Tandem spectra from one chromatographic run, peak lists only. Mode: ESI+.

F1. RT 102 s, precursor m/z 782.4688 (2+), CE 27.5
mass,intensity (%)
108.9446,7
129.2899,10
133.0864,100
138.9092,9
144.9890,8
145.8967,10
153.5367,8
155.0712,9
159.5932,9
169.9665,11
177.1126,30
204.0484,12
239.1481,15
553.1450,17
599.0001,16
832.1214,17

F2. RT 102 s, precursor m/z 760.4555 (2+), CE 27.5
mass,intensity (%)
111.0440,10
113.0603,14
133.0863,100
135.6207,9
164.2999,10
177.1127,26
180.6022,9
271.4955,9
327.2012,10
542.6877,12
566.3928,9

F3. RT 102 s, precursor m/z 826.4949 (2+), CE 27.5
mass,intensity (%)
133.0865,100
177.1127,34
307.7585,19
467.2980,28
471.9328,23
564.0744,23
778.4466,27
1155.3425,27
1616.0591,28

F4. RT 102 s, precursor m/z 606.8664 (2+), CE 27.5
mass,intensity (%)
91.9543,81
104.1071,51
119.4942,40
199.3432,39
214.4523,40
254.2595,43
273.0460,47
363.3915,39
376.1051,61
522.0181,53
547.2453,100

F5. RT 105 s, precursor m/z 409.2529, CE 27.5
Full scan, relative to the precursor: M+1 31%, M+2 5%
mass,intensity (%)
89.0099,1
91.9536,2
107.0098,1
409.2572,100

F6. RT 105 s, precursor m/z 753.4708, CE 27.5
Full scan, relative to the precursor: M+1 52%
mass,intensity (%)
63.9264,5
89.0601,24
91.9541,15
92.8957,6
95.0431,6
133.0867,11
227.2697,6
324.7465,6
470.1407,7
485.1673,6
553.0327,6
753.4796,100

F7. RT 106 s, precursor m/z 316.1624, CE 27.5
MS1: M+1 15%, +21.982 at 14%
mass,intensity (%)
79.9748,2
91.9518,4
158.0609,7
175.9746,2
182.0422,5
183.0460,5
241.1341,90
241.1584,5
258.0792,5
284.1401,87
284.1718,2
302.0832,2
316.1658,100

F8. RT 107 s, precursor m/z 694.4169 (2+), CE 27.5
mass,intensity (%)
133.0862,100
152.7739,21
164.3225,20
177.1135,28
204.7977,19
225.1344,17
226.9273,19
240.3189,17
307.2628,17
427.2486,18
527.6892,23
675.5221,20

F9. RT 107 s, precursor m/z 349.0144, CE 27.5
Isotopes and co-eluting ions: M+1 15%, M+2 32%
mass,intensity (%)
91.9498,59
199.0494,20
233.0439,93
256.0614,16
259.0225,22
261.0392,59
279.1620,19
305.0286,100
349.0193,73

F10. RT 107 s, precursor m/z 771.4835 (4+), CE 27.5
mass,intensity (%)
228.6423,10
249.7416,9
338.2192,11
340.5015,12
454.3415,12
500.2214,11
767.9236,12
771.4787,100
1106.9244,16
1451.4113,13
1719.6332,14
2869.3301,16
3068.3386,15

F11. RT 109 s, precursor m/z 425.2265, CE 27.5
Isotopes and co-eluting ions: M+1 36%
mass,intensity (%)
91.9495,96
91.9539,100
179.0797,88
185.8476,82
187.1662,70

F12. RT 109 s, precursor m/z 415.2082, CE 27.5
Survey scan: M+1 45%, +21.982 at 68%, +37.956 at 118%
mass,intensity (%)
53.9901,15
66.9698,18
91.9483,38
91.9542,42
119.0860,100
294.9529,22

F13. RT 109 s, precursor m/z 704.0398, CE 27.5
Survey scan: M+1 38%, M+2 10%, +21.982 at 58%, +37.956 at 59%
mass,intensity (%)
50.0081,10
89.0602,22
91.9524,35
133.0863,25
337.0628,97
412.9655,100

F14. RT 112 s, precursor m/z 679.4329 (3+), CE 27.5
mass,intensity (%)
147.4948,1
164.5644,1
291.7572,1
381.0278,1
409.7446,1
509.4488,1
679.4416,100
766.6778,1

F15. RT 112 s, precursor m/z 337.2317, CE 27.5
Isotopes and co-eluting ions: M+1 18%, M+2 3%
mass,intensity (%)
57.0266,1
91.9539,4
93.9003,1
122.9503,1
132.0033,2
138.0528,2
162.8026,1
175.0460,2
178.0096,1
203.0768,5
204.0248,14
211.1321,1
217.0565,2
221.0879,3
233.0509,1
247.0669,3
250.0818,1
271.2230,1
279.0571,7
308.1133,1
325.8934,1
337.2349,100

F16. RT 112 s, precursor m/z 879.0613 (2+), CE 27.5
mass,intensity (%)
128.3514,17
133.0859,100
177.1124,28
181.5020,28
217.9536,23
238.0567,25
294.1046,28
305.0158,29
307.2635,56
401.6620,30
456.1853,28
1482.1613,40

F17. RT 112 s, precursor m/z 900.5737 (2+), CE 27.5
mass,intensity (%)
133.0858,100
145.5435,22
177.1122,41
185.8967,27
204.8950,27
216.7284,24
218.3451,24
219.9509,25
221.1391,29
243.1503,29
245.3643,37
303.2002,28
307.2636,54
380.9934,29
608.1063,42
701.2630,40
849.6854,48

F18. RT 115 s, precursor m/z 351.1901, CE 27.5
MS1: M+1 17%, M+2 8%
mass,intensity (%)
72.0849,38
91.9498,100
91.9548,63
307.0247,76

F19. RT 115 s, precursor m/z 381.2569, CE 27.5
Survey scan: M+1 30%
mass,intensity (%)
91.9489,2
91.9541,2
100.8837,2
199.9916,4
219.8737,2
337.0359,2
381.2622,100

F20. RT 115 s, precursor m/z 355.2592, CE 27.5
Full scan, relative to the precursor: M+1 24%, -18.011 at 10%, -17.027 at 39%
mass,intensity (%)
69.0701,3
75.0386,2
145.1015,4
147.1187,4
185.1332,4
199.1491,4
204.0435,3
213.1640,4
227.1798,5
241.1950,3
245.1534,7
313.2755,3
333.7845,3
355.2638,100

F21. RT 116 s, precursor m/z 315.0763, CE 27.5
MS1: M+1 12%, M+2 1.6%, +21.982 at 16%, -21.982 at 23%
mass,intensity (%)
138.0529,1
182.0429,7
211.0689,1
257.0751,4
315.0807,100

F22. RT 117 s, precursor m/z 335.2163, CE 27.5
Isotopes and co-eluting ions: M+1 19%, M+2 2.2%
mass,intensity (%)
335.1376,1
335.2201,100

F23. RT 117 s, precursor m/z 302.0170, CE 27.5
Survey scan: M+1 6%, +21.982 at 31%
mass,intensity (%)
70.0655,13
89.9952,8
91.9519,42
112.0997,100
165.9059,10
172.0311,13
217.0284,15
226.0948,10

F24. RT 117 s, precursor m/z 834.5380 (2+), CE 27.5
mass,intensity (%)
133.0856,100
149.1328,25
177.1118,31
196.2270,26
198.0301,29
204.6469,27
307.2633,80
315.0611,33
664.0461,39
757.0618,39
1073.2314,45

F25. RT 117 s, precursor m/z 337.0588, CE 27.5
mass,intensity (%)
52.0233,2
59.0219,2
82.0380,2
91.9507,4
132.0034,7
138.0525,5
146.0191,2
175.0461,3
178.0092,2
203.0776,11
204.0249,24
217.0563,5
221.0871,5
233.0513,5
235.0669,3
247.0668,7
279.0566,14
337.0627,100

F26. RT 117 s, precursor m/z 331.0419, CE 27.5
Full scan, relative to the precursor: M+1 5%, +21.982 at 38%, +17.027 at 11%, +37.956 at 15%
mass,intensity (%)
65.0326,23
77.1042,29
91.9539,75
105.9623,32
225.0564,45
243.0642,86
287.0549,100
305.0682,43

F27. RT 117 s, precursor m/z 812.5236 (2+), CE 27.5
mass,intensity (%)
117.8187,17
133.0862,100
139.5652,17
172.5456,19
177.1131,33
178.7402,18
224.6102,19
287.8630,22
297.3121,25
307.2649,74
338.3853,22
404.5558,26
955.7040,31
963.9089,31
1528.7522,37

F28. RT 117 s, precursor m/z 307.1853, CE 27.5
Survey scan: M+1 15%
mass,intensity (%)
72.9103,3
91.9503,5
240.2256,3
307.1886,100

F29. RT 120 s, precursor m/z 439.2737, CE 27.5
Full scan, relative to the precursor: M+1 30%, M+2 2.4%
mass,intensity (%)
219.1750,100
221.1113,29
439.2791,11

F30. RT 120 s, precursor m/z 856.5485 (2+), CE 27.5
mass,intensity (%)
133.0858,100
138.5426,26
173.3912,27
177.1117,52
193.6631,27
288.9255,31
293.2656,30
307.2625,63
314.5059,39

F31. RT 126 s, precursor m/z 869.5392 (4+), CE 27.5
mass,intensity (%)
288.1826,56
307.2650,98
309.2781,69
324.5475,61
427.4464,71
711.8338,71
873.3742,76
1009.9453,74
2236.5034,100
3326.0430,98

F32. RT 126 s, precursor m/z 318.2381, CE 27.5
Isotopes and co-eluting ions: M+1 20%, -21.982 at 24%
mass,intensity (%)
91.9533,3
287.0032,2
290.0625,2
318.2413,100

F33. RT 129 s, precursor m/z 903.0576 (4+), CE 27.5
mass,intensity (%)
283.1746,60
307.2657,100
309.2806,94
337.7958,50
3286.5259,79
3530.5598,88

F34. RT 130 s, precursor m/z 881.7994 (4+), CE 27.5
mass,intensity (%)
255.2332,63
304.9952,63
309.2792,100
452.9605,60
680.1753,66
1791.9994,88

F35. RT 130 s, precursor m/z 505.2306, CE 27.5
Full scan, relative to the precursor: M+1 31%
mass,intensity (%)
51.9293,15
68.9104,15
75.9607,13
78.0713,18
91.9485,35
91.9544,35
146.9826,63
256.8647,18
296.7224,17
313.2810,18
505.2358,100

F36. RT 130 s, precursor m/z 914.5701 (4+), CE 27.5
mass,intensity (%)
251.0704,18
283.1750,20
307.2651,25
309.2792,100
371.2292,21
387.8573,18
509.3318,25
512.5044,24
514.4186,23
706.1207,28
964.4432,24
2603.9504,31
2725.0195,30
2897.2356,28
3589.2974,38

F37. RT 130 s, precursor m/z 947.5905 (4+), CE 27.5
mass,intensity (%)
279.8784,41
309.2805,100
375.1896,48
434.1873,52
472.9865,50
709.7420,65
923.3278,66
1385.6962,69
1528.3497,67
1599.2965,82
1870.5410,73
2274.5635,79
2735.4133,79

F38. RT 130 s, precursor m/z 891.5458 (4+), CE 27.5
mass,intensity (%)
248.1205,51
307.2651,100
309.2795,99
368.3306,60
509.4262,78
532.4146,73
734.4059,72
1080.7860,72

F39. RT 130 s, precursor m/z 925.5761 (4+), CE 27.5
mass,intensity (%)
307.2635,100
309.2794,72
327.2035,46
348.2758,48
379.0050,49
492.1167,46
509.2195,55
763.6272,61
986.6672,79
1755.9199,66
1763.2532,67
2048.8691,71

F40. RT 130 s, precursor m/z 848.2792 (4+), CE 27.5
mass,intensity (%)
283.1761,66
287.1470,66
306.2260,49
307.2654,100
309.2781,62
368.3747,59
948.1367,75

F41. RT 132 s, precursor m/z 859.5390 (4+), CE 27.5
mass,intensity (%)
283.1757,40
307.2668,39
309.2803,100
327.2030,42
420.0056,48
690.0947,49
742.7599,48
1133.9667,48
1137.9551,53
1741.6315,52
1782.8708,59
2827.2483,59

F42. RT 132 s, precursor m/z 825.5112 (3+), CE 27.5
mass,intensity (%)
177.1123,66
181.5462,30
239.0241,37
239.1504,37
248.4508,44
277.1250,38
281.2473,38
289.7245,38
303.5578,41
307.2636,81
309.2798,100
327.5516,37
1045.1796,56
1061.6233,58
1173.6934,62
1201.0177,61
1209.5093,53
1491.1635,68
1830.0885,70
1876.4800,64

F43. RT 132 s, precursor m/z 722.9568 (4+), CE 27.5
mass,intensity (%)
210.6199,51
233.3621,62
281.2479,100
281.8600,66
604.5181,69

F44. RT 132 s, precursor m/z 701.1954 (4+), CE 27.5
mass,intensity (%)
199.8529,56
281.2486,70
302.8512,58
342.4207,64
365.7285,60
375.0126,76
377.9352,57
434.5688,70
511.4333,74
573.2452,68
1063.8966,81
1749.7856,89
2681.4216,100

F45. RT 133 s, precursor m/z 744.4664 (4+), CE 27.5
mass,intensity (%)
207.5288,58
213.8054,65
281.4106,89
339.1828,77
352.7505,69
671.3754,82
978.3344,100
1513.7118,97

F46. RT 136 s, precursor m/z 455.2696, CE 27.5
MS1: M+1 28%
mass,intensity (%)
91.9511,1
120.0812,25
219.1751,100
237.1063,18
455.2735,10

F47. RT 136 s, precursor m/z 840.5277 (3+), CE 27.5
mass,intensity (%)
177.1122,56
184.0743,23
191.1793,33
221.1366,18
236.2750,16
280.2362,22
281.2486,23
307.2638,32
309.2809,100
349.1852,65
371.2292,22
772.0446,31
955.0219,24
1041.7671,24
1287.2770,27

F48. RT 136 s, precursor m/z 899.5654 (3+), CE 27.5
mass,intensity (%)
228.4901,19
237.3608,16
269.6326,21
281.2468,22
283.1774,25
283.5308,20
307.2652,41
309.2796,100
459.2818,33
474.0421,22

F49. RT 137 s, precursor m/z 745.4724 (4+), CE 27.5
mass,intensity (%)
309.2808,100
452.0443,56
2199.4043,77

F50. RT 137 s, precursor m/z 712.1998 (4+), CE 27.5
mass,intensity (%)
448.4298,56
451.1351,58
467.5292,59
480.1000,64
588.7150,60
658.6923,62
798.1680,73
869.3299,73
1111.6597,67
1293.1094,85
1794.0498,73
2563.8799,100

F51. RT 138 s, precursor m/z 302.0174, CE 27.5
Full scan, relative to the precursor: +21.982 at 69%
mass,intensity (%)
56.9932,20
91.9484,51
91.9543,51
112.1000,100
237.2609,26

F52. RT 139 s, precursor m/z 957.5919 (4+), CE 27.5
mass,intensity (%)
307.2637,71
309.2802,71
327.2026,33
431.2219,37
434.6595,30
490.2915,73
527.3735,33
531.2513,100
590.3226,71
608.0538,38
1320.2037,39
2240.0544,40
2342.4841,44

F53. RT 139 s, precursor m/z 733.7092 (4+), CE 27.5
mass,intensity (%)
281.2478,45
307.2655,62
309.2800,100
325.9551,44
334.9997,51
336.2953,49
364.5387,47
380.2254,45
509.2003,75
759.4815,65

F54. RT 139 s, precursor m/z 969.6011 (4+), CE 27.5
mass,intensity (%)
309.2794,100
313.3759,27
344.0425,29
432.8435,28
479.5636,32
2703.9070,61
3192.5745,49

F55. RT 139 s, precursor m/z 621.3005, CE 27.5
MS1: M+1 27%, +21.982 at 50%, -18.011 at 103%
mass,intensity (%)
51.9160,21
89.0600,35
91.9531,100
144.1005,24
188.1363,28
269.2263,83
287.2383,58
361.2739,93

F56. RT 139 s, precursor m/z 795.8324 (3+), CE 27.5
mass,intensity (%)
177.1123,58
189.8988,14
281.2477,25
307.2627,30
309.2811,100
310.2826,19
322.8512,15
360.3125,15
361.9409,16
406.9062,18
1072.6368,20
1727.6556,26
2223.8088,27

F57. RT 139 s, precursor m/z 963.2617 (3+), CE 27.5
mass,intensity (%)
292.0982,48
307.2625,54
309.2803,71
336.5121,59
506.1282,56
663.0548,62
777.0744,70
993.4420,67
1508.3750,71
2086.2773,100

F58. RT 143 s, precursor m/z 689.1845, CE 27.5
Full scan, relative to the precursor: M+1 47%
mass,intensity (%)
62.0704,14
89.0603,72
91.9505,78
116.0239,18
117.0322,27
133.0867,26
155.0940,20
327.6859,20
333.7226,17
345.2436,17
373.1817,75
375.1996,19
391.1935,28
455.1686,19
467.2251,20
531.1865,100
672.1326,20
689.1886,30

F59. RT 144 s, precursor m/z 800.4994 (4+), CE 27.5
mass,intensity (%)
283.1798,20
285.7291,19
307.2653,48
309.2808,100
316.1259,20
424.9878,23
614.8653,22
1280.3496,26
1540.4708,29
1775.3577,33
2074.1631,27

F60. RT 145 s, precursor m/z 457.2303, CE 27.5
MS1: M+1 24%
mass,intensity (%)
60.0812,7
91.9482,13
91.9541,24
146.9630,9
146.9824,50
311.2589,30
382.2670,8
457.2346,100

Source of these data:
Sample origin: Mus musculus
MS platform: Thermo Q Exactive Orbitrap
Run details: treatment: vehicle; material: blood plasma; medium: control diet; diet: ctrl; chromatography: Reversed phase; Thermo Acclaim C30 (150 x 2.1mm,3um); sample source: Plasma
Dataset: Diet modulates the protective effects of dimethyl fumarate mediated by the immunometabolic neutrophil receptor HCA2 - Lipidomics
